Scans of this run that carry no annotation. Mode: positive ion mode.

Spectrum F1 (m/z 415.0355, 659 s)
Peak m/z	I(rel)
73.0460	72.1
91.0565	94.8
222.1098	4.9
313.2035	9.7
326.9666	7.3
331.2142	5.8
344.9751	100.0
415.0352	22.0

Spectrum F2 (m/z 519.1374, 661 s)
Peak m/z	I(rel)
73.0465	21.7
91.0569	21.4
149.0443	22.0
167.0548	45.3
223.0628	4.5
225.0422	6.4
239.0939	8.1
281.0506	10.2
283.0293	6.7
299.0606	100.0
344.9749	19.5
359.0265	8.6
415.0352	10.6

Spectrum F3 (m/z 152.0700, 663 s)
Peak m/z	I(rel)
56.0105	8.7
65.0384	10.8
79.0537	20.1
80.0490	16.5
82.0644	12.2
87.9550	19.9
87.9931	10.1
92.0489	12.5
94.0644	9.7
95.0596	10.8
96.0437	16.5
96.0801	16.6
101.9490	18.8
106.0034	17.9
106.0644	27.5
107.0485	14.3
110.0593	100.0
119.9602	9.8
120.0192	9.6
124.0748	35.7
134.0591	24.2
152.0704	50.7

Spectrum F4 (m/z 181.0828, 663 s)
Peak m/z	I(rel)
56.9644	8.6
65.0381	4.5
84.9590	100.0
102.9695	11.6
121.0277	8.5
124.0498	4.2
135.0432	4.7
149.0225	44.7
163.0381	23.5

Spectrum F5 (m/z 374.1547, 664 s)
Peak m/z	I(rel)
148.0501	42.3
148.0865	9.7
149.0533	20.0
149.0897	5.9
176.0814	100.0
177.0844	85.9

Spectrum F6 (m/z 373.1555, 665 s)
Peak m/z	I(rel)
148.0499	40.1
148.0863	8.5
149.0531	20.0
149.0896	5.7
176.0812	100.0
177.0842	83.6
373.1599	87.7

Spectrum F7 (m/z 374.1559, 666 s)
Peak m/z	I(rel)
54.0286	7.1
72.0802	45.9
79.9921	9.4
109.9052	10.3
148.0495	35.1
148.0866	14.3
149.0529	41.1
149.0896	13.5
150.0551	14.3
176.0809	79.4
177.0840	100.0
178.0863	59.7
186.9945	9.0
188.0380	14.8
315.9797	27.3
333.9910	23.2
343.9741	32.4
361.9854	29.3
372.1426	8.7

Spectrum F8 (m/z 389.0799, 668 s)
Peak m/z	I(rel)
56.9645	23.8
188.0374	67.1
206.0479	76.4
224.0586	10.9
232.0271	19.0
250.0374	100.0
268.0479	70.0
389.0788	11.2

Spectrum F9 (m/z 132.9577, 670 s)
Peak m/z	I(rel)
56.9418	11.1
68.9816	47.2
72.9365	5.9
86.9921	78.2
91.0233	4.8
101.0077	4.3
104.9071	7.4
105.0026	100.0
105.0691	8.6
119.0182	19.1
123.0131	16.0

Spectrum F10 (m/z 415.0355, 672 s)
Peak m/z	I(rel)
73.0460	71.4
91.0565	90.2
107.9658	5.8
221.1060	9.2
222.1091	23.3
313.2032	8.7
326.9654	7.5
331.2127	4.2
344.9750	100.0
367.1835	9.0
415.0353	23.1

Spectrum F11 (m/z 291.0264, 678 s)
Peak m/z	I(rel)
62.9811	8.4
125.9349	68.0
165.0424	2.9
188.0793	7.5
211.0695	57.4
291.0262	100.0

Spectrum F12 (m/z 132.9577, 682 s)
Peak m/z	I(rel)
56.9418	9.2
68.9816	47.8
72.9365	6.0
86.9920	79.0
91.0233	4.9
104.9071	7.6
105.0025	100.0
105.0691	8.3
119.0181	18.7
123.0130	16.1

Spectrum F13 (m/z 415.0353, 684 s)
Peak m/z	I(rel)
61.0100	4.3
73.0461	70.4
91.0566	100.0
107.9658	5.8
313.2041	11.7
326.9662	5.1
331.2138	5.2
344.9753	98.8
415.0358	20.3

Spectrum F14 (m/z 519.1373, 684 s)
Peak m/z	I(rel)
73.0465	23.4
91.0569	24.7
107.9663	4.0
149.0443	24.1
167.0549	45.6
223.0630	5.4
225.0421	7.8
239.0941	11.2
281.0507	14.0
283.0298	8.7
299.0608	100.0
344.9758	25.8
359.0279	11.0
415.0349	9.1

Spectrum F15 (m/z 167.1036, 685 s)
Peak m/z	I(rel)
56.9644	23.9
58.9422	4.4
70.9797	8.9
84.9590	100.0
88.9900	6.1
102.9695	12.7
104.9473	4.9
107.0002	5.7
124.0498	12.2
149.0224	4.3
167.1036	9.5

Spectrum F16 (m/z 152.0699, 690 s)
Peak m/z	I(rel)
56.0105	9.9
56.9419	10.6
57.9423	9.7
65.0380	13.5
79.0536	16.4
80.0489	18.4
82.0644	15.3
87.9552	18.9
87.9929	11.1
92.0489	13.4
96.0437	13.4
96.0798	13.0
101.9493	14.2
106.0034	15.8
106.0644	26.1
107.0481	15.3
108.0435	10.9
110.0593	100.0
111.0435	9.6
124.0749	26.6
134.0592	26.1
152.0703	52.4

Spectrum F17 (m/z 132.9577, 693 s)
Peak m/z	I(rel)
56.9418	9.1
68.9816	48.8
72.9365	4.8
86.9920	75.0
91.0232	5.2
91.0535	4.3
101.0075	4.3
104.9070	8.1
105.0025	100.0
105.0690	8.6
119.0181	19.6
123.0130	15.9

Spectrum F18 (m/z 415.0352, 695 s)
Peak m/z	I(rel)
73.0460	68.6
91.0564	94.4
107.9657	4.1
313.2037	12.9
326.9658	6.4
331.2135	4.2
344.9749	100.0
415.0351	21.8

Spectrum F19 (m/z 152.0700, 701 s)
Peak m/z	I(rel)
56.0103	9.7
56.9419	10.7
65.0379	14.6
79.0535	18.8
80.0488	14.2
82.0645	15.4
87.9552	21.4
87.9930	12.8
92.0247	9.5
92.0490	11.0
96.0437	15.9
96.0799	12.7
101.9490	12.8
105.9648	9.9
106.0035	15.6
106.0643	43.0
107.0483	19.8
110.0592	100.0
120.0195	10.7
124.0749	30.5
134.0593	22.3
152.0704	49.2

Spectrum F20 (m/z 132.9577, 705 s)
Peak m/z	I(rel)
56.9418	7.4
68.9816	28.3
72.9365	7.5
86.9920	50.3
90.9470	4.3
91.0233	4.3
101.0076	4.1
104.9070	6.5
105.0025	100.0
105.0691	8.8
119.0181	22.0
123.0131	28.2

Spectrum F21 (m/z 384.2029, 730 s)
Peak m/z	I(rel)
158.1170	8.2
210.0365	6.4
221.1066	21.0
253.0784	100.0
279.0940	19.3

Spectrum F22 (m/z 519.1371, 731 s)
Peak m/z	I(rel)
73.0462	20.6
91.0566	25.6
149.0439	21.9
167.0545	40.8
225.0420	6.7
239.0938	8.0
281.0514	10.1
283.0292	8.7
299.0607	100.0
344.9756	25.1
359.0271	7.1
415.0356	8.3

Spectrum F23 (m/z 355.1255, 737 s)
Peak m/z	I(rel)
84.0804	17.9
85.0838	5.6
210.0363	21.9
211.0395	43.6
221.1065	11.9
222.1098	36.5
248.1253	5.8
253.0785	26.2
254.0814	92.3
280.0971	20.1
355.1285	100.0

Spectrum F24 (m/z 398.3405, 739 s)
Peak m/z	I(rel)
142.9376	13.2
156.1006	4.8
221.1064	100.0
222.1094	8.1
247.1214	10.4
253.0784	19.1
269.0735	11.1
279.0940	4.6
318.1068	10.8
338.1561	5.3
339.1472	6.4
350.1854	20.7
398.3412	26.0

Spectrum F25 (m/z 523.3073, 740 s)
Peak m/z	I(rel)
57.0694	11.5
71.0850	11.1
81.0693	5.3
83.0848	5.1
95.0849	12.5
109.1003	7.8
147.9415	3.2
184.0718	5.6
237.1020	9.5
238.1094	5.7
301.0600	4.2
329.2083	5.3
346.9764	4.0
347.2173	4.4
348.3475	3.6
463.2220	4.0
505.2284	4.1
523.3035	100.0

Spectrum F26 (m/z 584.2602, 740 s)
Peak m/z	I(rel)
225.1015	24.1
227.1168	16.1
241.1066	4.7
241.1331	9.9
253.1325	19.2
267.1118	28.1
271.1060	16.4
282.1129	7.4
283.1084	14.4
285.1223	83.6
285.1546	6.3
286.1293	25.9
287.1380	16.5
297.1204	10.5
298.1305	16.6
299.1379	100.0
300.1442	31.9
511.2349	8.7
525.2440	7.3
559.2955	5.4
568.2365	7.9
569.2422	8.3

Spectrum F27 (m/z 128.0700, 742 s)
Peak m/z	I(rel)
55.0538	5.5
70.0645	100.0
82.0644	14.1
83.0722	5.1
100.0748	70.9
128.0702	12.3

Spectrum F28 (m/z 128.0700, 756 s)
Peak m/z	I(rel)
70.0646	100.0
82.0644	8.1
83.0723	5.4
100.0749	68.1
128.0702	10.7

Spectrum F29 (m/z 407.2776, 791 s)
Peak m/z	I(rel)
55.0539	42.4
57.0695	36.4
67.0537	73.2
69.0329	48.7
69.0693	53.2
79.0536	35.4
81.0328	60.3
81.0692	100.0
83.0849	35.9
93.0692	71.4
95.0848	98.7
105.0691	46.8
107.0847	43.1
109.1004	45.0
119.0847	50.3
121.1003	46.9
131.0848	38.7
133.1004	36.9
135.1161	36.8
371.2571	64.6
389.2673	44.2
407.2798	80.4

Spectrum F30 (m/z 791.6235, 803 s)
Peak m/z	I(rel)
86.0957	14.9
104.1062	4.4
124.9991	8.1
184.0726	100.0
185.0759	35.9
186.0771	25.5
606.5551	4.1

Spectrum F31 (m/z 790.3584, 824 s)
Peak m/z	I(rel)
86.0957	14.7
124.9990	7.7
184.0726	100.0
185.0759	17.3

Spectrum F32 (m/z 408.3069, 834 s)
Peak m/z	I(rel)
57.0695	4.9
81.0179	100.0
94.0256	36.9
95.0335	7.4
108.0412	10.2
122.0568	7.3
136.0723	9.5
150.0883	8.2
164.1033	9.6
178.1193	12.1
192.1344	6.3
206.1511	9.9
221.1745	11.6
248.1636	4.3
250.1767	55.2
266.1719	15.2
372.2951	6.0
408.3101	5.6

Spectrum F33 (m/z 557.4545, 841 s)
Peak m/z	I(rel)
55.0540	9.6
67.0539	17.0
69.0695	14.2
81.0695	25.8
83.0851	11.4
93.0694	7.6
95.0851	41.9
97.1007	7.8
105.0695	8.5
107.0851	9.7
109.1007	18.3
119.0851	13.3
121.1007	11.6
123.1164	10.7
133.1008	10.6
135.1164	7.8
142.9379	9.2
147.1164	8.2
161.1320	10.1
335.2197	8.9
539.4448	7.9
557.4564	100.0

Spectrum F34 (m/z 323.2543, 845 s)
Peak m/z	I(rel)
56.9643	100.0
70.9797	15.8
92.9853	12.3
107.0010	8.8
110.9962	8.9
125.0109	6.0
233.1917	5.0

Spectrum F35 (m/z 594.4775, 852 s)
Peak m/z	I(rel)
57.0694	9.9
69.0694	6.5
71.0852	6.6
81.0693	10.3
82.0729	4.5
83.0850	8.0
85.1006	5.9
86.9720	4.0
91.0571	3.9
95.0850	10.8
97.1006	9.3
109.1004	5.8
123.1158	5.1
125.0952	3.9
184.0724	11.8
239.0967	3.5
246.2274	3.5
316.2058	4.6
339.2500	6.5
340.2520	5.2
434.9511	4.5
594.4765	100.0

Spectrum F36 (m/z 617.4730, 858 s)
Peak m/z	I(rel)
86.0959	9.0
124.9992	4.3
184.0727	97.0
337.2338	11.4
338.2378	4.3
339.2497	100.0
340.2533	5.4

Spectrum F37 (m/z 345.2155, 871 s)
Peak m/z	I(rel)
57.0694	4.5
67.0539	6.0
81.0692	5.9
95.0848	9.5
105.0693	5.5
107.0850	4.8
109.1005	9.1
119.0845	8.0
121.1003	6.5
133.1007	6.7
145.1002	6.4
177.0280	13.6
345.2148	100.0

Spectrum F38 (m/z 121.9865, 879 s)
Peak m/z	I(rel)
57.9343	100.0
59.9400	6.7
79.0536	4.8
107.0721	4.5
107.9708	16.2

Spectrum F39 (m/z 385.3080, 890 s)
Peak m/z	I(rel)
60.0803	100.0
61.0837	16.6
73.0463	4.5
91.0565	4.8
285.0081	5.4
344.1646	14.4

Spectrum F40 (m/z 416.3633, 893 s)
Peak m/z	I(rel)
73.0464	5.7
91.0570	8.4
150.0670	26.7
151.0749	100.0
152.0826	10.7
164.0826	5.2
191.1061	25.8
345.9751	5.2
416.3636	56.9

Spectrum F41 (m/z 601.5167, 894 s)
Peak m/z	I(rel)
55.0539	31.8
57.0695	27.8
67.0538	72.1
69.0694	49.7
71.0850	15.1
79.0537	21.7
81.0693	98.7
83.0850	45.4
93.0693	32.4
95.0849	100.0
97.1006	31.2
107.0849	20.9
109.1006	50.6
111.1162	12.1
121.1006	35.1
123.1163	26.8
133.1007	11.9
135.1163	25.9
149.1320	14.3
263.2370	14.1
265.2525	13.1
601.5187	84.2

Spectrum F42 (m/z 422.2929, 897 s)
Peak m/z	I(rel)
84.9590	15.1
376.2885	26.8
392.2827	9.8
394.2980	100.0
412.3088	4.9
422.2929	23.5

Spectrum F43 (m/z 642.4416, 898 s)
Peak m/z	I(rel)
136.9208	4.2
154.9313	7.2
172.9413	10.8
190.9529	4.9
262.2514	21.1
341.1292	7.4
376.2877	23.4
394.2976	100.0
474.2539	64.0
642.4420	26.0

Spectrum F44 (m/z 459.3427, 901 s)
Peak m/z	I(rel)
57.0695	9.1
69.0695	9.5
81.0689	8.6
95.0849	11.2
109.1007	7.1
133.1006	8.4
138.1583	5.7
159.1120	5.7
237.0781	8.0
373.0155	6.4
459.3434	100.0

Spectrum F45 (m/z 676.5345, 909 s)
Peak m/z	I(rel)
86.0957	14.1
87.0992	4.2
124.9990	7.3
184.0726	100.0
185.0759	41.1
186.0771	38.9
187.0803	5.9

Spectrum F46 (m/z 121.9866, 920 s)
Peak m/z	I(rel)
57.9343	100.0
59.9400	6.3
66.0414	6.0
79.0536	7.4
94.0643	4.5
107.0721	5.6
107.9708	16.0

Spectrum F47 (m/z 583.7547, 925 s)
Peak m/z	I(rel)
286.1298	11.7
297.1220	100.0
298.1254	17.9
299.1376	36.4

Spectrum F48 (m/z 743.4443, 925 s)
Peak m/z	I(rel)
81.0693	4.9
95.0845	4.3
109.1003	4.4
184.0717	15.7
195.0011	7.0
489.3157	25.2
533.3457	4.9
551.3533	100.0
613.3059	8.2
631.3155	16.3
743.4438	32.9

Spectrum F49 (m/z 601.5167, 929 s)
Peak m/z	I(rel)
55.0538	35.0
57.0695	23.7
67.0537	73.2
69.0693	51.6
71.0850	14.8
79.0536	21.0
81.0693	100.0
83.0849	45.5
93.0692	32.2
95.0848	98.1
97.1004	27.2
107.0848	20.6
109.1004	48.6
121.1004	33.4
123.1160	24.8
133.1003	11.3
135.1160	26.8
137.1317	11.0
149.1316	12.8
263.2361	15.2
265.2515	12.9
601.5099	83.3

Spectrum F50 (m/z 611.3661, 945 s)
Peak m/z	I(rel)
69.0691	4.5
73.0459	4.0
136.9300	7.0
154.9407	6.0
172.9508	5.0
210.9661	6.0
228.9775	4.9
239.0938	5.2
285.0084	5.4
298.9811	4.9
299.0612	4.7
316.9935	6.7
355.0682	7.6
357.2396	6.3
401.2603	4.0
419.2758	100.0
449.1987	11.9
499.2418	73.4
611.3657	49.5

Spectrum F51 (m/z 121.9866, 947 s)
Peak m/z	I(rel)
57.9344	100.0
59.9400	6.9
79.0536	5.7
94.0644	4.3
107.0722	4.5
107.9708	16.0

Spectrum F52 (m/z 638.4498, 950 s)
Peak m/z	I(rel)
146.9801	56.2
474.4645	5.0
514.4573	100.0
638.4493	22.0

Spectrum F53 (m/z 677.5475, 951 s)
Peak m/z	I(rel)
60.0805	4.4
86.0957	19.9
87.0990	8.0
124.9990	9.9
184.0726	100.0
185.0759	57.8
186.0771	71.9
187.0804	22.7

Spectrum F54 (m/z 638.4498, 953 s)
Peak m/z	I(rel)
69.0692	5.0
79.0535	5.1
81.0692	4.7
146.9806	64.0
147.9844	5.2
337.2718	4.3
475.4701	5.1
514.4581	8.8
515.4609	100.0

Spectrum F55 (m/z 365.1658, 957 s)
Peak m/z	I(rel)
56.9646	31.9
136.9211	28.7
154.9315	57.5
172.9420	100.0
186.9575	5.9
190.9525	62.7
271.1933	5.0
351.1492	13.8

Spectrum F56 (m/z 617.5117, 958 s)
Peak m/z	I(rel)
55.0538	25.5
57.0695	38.7
67.0537	64.8
69.0693	43.8
71.0850	30.8
79.0536	17.0
81.0693	95.0
83.0849	39.5
93.0692	33.8
95.0849	100.0
97.1004	29.5
104.1063	20.6
107.0847	24.6
109.1004	59.2
119.0848	20.0
121.1004	32.7
123.1160	35.7
133.1003	23.1
135.1161	24.5
149.1319	16.6
319.2231	16.1
321.2399	26.8

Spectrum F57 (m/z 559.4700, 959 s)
Peak m/z	I(rel)
55.0539	19.1
57.0695	20.2
67.0536	23.3
69.0693	35.1
71.0849	15.6
81.0693	42.5
83.0849	25.4
93.0692	23.0
95.0848	39.8
97.1005	19.0
105.0690	12.7
107.0847	15.5
109.1005	23.7
119.0847	16.7
121.0642	13.6
121.1002	17.7
123.1163	11.2
135.1160	13.5
147.1163	11.2
149.1315	13.7
541.4638	14.0
559.4717	100.0

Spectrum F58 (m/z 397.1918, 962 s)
Peak m/z	I(rel)
56.9646	18.7
136.9211	31.1
154.9316	61.7
172.9421	100.0
186.9579	5.9
190.9526	59.1
333.1433	4.1
351.1501	34.1
369.1609	68.3
383.1756	4.9
387.1712	4.4

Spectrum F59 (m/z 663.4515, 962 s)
Peak m/z	I(rel)
57.0693	16.0
184.0719	8.1
327.0766	19.7
383.1392	42.6
439.2012	65.0
495.2636	100.0
551.3265	43.9
607.3887	16.5

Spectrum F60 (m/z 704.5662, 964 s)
Peak m/z	I(rel)
86.0957	14.2
87.0991	4.9
124.9991	7.5
184.0726	100.0
185.0759	42.9
186.0771	35.7
187.0803	4.7

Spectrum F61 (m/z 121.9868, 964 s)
Peak m/z	I(rel)
57.9343	100.0
59.9400	5.4
79.0536	5.2
107.9707	15.5

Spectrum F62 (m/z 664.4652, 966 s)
Peak m/z	I(rel)
146.9806	64.3
501.4838	5.7
540.4733	5.6
541.4763	100.0

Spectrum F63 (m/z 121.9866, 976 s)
Peak m/z	I(rel)
57.9343	100.0
59.9400	6.5
79.0536	5.1
107.9708	17.6

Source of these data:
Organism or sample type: Homo sapiens
Mass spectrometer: Orbitrap Fusion Lumos
Preparation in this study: Plasma protein precipitation with cold ethanol, reconstituted; Vanquish UPLC, Acquity HSS T3 C18 column, 350 uL/min, 45 C; Orbitrap Fusion Lumos, positive mode.
Method: C18 HSS T3, positive mode
Material: plasma (NIST SRM 1950)
Extract: cold ethanol protein precipitation
Project: RM 8231 Frozen Human Plasma Suite for Metabolomics (Fusion Lumos)
